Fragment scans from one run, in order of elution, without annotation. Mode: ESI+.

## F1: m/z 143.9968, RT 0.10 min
83.930:4 84.960:100 97.008:5 102.948:4 102.970:18 120.024:22 120.981:5 121.966:4 122.019:27

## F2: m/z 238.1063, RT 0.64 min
55.055:3 72.081:4 84.081:5 85.016:3 101.060:3 138.055:4 192.102:6 219.113:4 238.105:100

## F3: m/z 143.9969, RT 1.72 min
84.960:100 97.008:10 102.970:17 120.024:25 120.981:5 121.966:4 122.019:29

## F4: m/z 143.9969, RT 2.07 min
84.960:100 97.008:13 102.013:6 102.970:20 120.024:34 120.981:5 122.019:33

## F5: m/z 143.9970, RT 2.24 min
84.960:100 97.008:12 102.970:19 120.024:41 120.981:6 122.019:43

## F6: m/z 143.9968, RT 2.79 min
60.958:7 84.960:100 97.008:18 102.013:3 102.970:20 120.024:56 120.981:5 121.966:11 122.019:63

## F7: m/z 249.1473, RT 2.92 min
55.055:5 87.035:4 111.087:5 119.086:6 147.081:6 150.128:12 155.095:6 203.105:5 203.143:13 249.146:100

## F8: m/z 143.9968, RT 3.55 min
60.958:8 78.997:4 84.960:100 97.008:16 102.970:17 120.024:52 120.981:4 121.966:21 122.019:71 128.062:4

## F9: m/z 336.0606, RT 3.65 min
50.032:10 76.967:12 210.113:50 215.832:13 268.886:16 308.027:15 318.175:16 336.063:100

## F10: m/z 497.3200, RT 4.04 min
51.073:2 56.917:2 58.926:2 88.045:3 98.060:4 108.048:13 148.185:3 240.989:3 497.325:100

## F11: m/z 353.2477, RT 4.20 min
81.070:15 93.070:9 95.086:14 157.101:25 159.117:15 197.132:13 211.148:14 307.243:8 335.237:23 353.250:100

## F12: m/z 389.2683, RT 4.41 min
95.086:29 119.085:21 157.101:25 183.116:20 211.149:25 317.227:21 335.236:28 353.248:100 371.259:72 389.271:53

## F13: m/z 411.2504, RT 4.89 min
95.085:9 114.103:7 119.086:8 121.101:11 159.117:8 187.148:7 199.147:7 364.959:7 397.313:7 411.247:100

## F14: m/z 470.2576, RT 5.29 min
80.948:6 95.086:4 221.743:3 429.234:23 447.241:100 448.245:7

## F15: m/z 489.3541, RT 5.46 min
52.000:2 55.067:2 107.085:2 489.358:100

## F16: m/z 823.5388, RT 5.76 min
395.227:8 413.236:52 414.241:5 431.247:69 432.250:9 449.258:100 450.261:11 467.268:13

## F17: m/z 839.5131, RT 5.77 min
409.182:21 411.198:100 412.201:18 427.194:12 429.208:86 430.211:12 447.216:6

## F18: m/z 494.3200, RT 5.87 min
60.918:6 104.107:79 184.074:100 362.694:8

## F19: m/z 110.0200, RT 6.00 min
67.055:8 72.938:3 77.999:10 87.004:100 96.009:10

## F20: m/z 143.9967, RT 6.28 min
62.929:14 79.018:34 84.960:43 88.023:14 97.008:4 103.956:13 120.024:8 120.965:9 121.966:100 122.019:29

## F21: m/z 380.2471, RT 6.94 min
58.999:5 69.937:5 75.942:5 170.076:6 183.040:5 295.754:7 321.211:35 339.220:100 357.231:56 358.229:6

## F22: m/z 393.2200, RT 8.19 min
148.990:6 220.193:7 307.136:9 309.152:11 311.166:12 327.162:11 329.177:100 347.189:29

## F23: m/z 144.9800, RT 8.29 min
62.929:18 103.956:12 120.965:3 121.966:100 144.982:4

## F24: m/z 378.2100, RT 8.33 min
87.099:5 171.950:6 333.150:6 335.169:45 337.182:100 338.185:10 355.193:70 356.198:8

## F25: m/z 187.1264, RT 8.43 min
58.939:6 88.022:62 101.851:6 106.898:7 122.964:49 145.980:8 187.123:100

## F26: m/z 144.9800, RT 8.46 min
62.929:16 103.956:13 121.966:100 144.982:4

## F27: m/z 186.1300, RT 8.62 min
59.014:3 88.022:24 120.965:8 121.967:4 122.964:22 186.128:100

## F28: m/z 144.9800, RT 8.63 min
62.929:19 103.955:14 121.966:100 144.982:4

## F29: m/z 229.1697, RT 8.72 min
148.086:6 229.169:100

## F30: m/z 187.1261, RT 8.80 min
83.086:5 88.022:40 122.964:29 165.038:3 187.122:100

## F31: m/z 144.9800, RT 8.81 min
62.929:18 103.955:14 121.966:100 144.982:4

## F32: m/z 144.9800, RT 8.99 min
62.929:19 103.955:13 120.965:4 121.966:100 144.982:3

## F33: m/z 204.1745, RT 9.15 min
72.937:9 113.964:100 131.974:40 154.990:8 204.175:47

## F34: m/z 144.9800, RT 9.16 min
62.929:20 103.955:12 120.965:3 121.966:100 144.982:3

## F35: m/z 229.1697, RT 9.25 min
180.992:3 229.170:100

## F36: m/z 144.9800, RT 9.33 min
62.929:20 103.956:14 121.966:100 144.982:5

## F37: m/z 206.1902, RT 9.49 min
113.964:1 115.964:35 133.975:11 140.962:1 156.990:1 162.128:1 165.113:1 165.992:2 184.001:2 206.190:100

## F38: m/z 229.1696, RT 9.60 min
93.924:4 229.170:100

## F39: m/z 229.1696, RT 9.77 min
150.064:5 229.170:100

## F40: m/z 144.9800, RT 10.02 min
62.929:24 103.956:13 121.966:100

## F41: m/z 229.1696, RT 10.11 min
62.888:4 102.933:4 134.827:4 229.170:100

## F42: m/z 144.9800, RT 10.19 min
62.929:23 103.956:15 121.966:100

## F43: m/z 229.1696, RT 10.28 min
83.053:5 133.955:4 169.067:5 229.169:100

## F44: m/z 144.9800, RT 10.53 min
62.929:20 103.956:12 121.966:100 144.982:4

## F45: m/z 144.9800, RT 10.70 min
62.930:17 103.956:11 121.966:100

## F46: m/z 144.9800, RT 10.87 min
62.929:18 103.956:13 120.965:3 121.966:100

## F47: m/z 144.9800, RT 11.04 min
62.929:16 103.956:13 121.966:100 144.982:4

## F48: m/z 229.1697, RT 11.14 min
107.931:4 200.129:5 229.169:100

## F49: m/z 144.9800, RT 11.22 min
62.929:24 103.956:16 120.965:3 121.966:100 144.982:4

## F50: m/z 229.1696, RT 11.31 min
52.593:3 89.289:4 98.582:4 109.925:5 166.221:5 229.170:100

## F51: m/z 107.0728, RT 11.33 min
79.965:8 107.073:100

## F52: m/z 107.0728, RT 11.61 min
50.092:6 102.056:10 107.073:100

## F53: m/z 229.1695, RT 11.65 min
55.893:4 57.906:4 117.122:4 123.102:4 128.886:5 229.170:100

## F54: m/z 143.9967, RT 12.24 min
62.929:10 84.960:100 97.007:18 102.970:18 103.955:6 120.023:43 120.965:7 120.981:7 121.966:51 122.019:72

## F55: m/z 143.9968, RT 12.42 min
78.997:4 84.960:100 97.008:12 102.948:6 102.970:18 120.024:25 120.965:4 120.981:5 121.966:10 122.019:39

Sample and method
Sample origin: Rattus
Instrument: Q Exactive
Preparation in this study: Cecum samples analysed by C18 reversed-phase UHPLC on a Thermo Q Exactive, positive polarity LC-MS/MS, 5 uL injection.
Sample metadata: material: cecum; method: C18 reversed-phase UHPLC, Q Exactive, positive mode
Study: SEED - Rat Cecum
Repository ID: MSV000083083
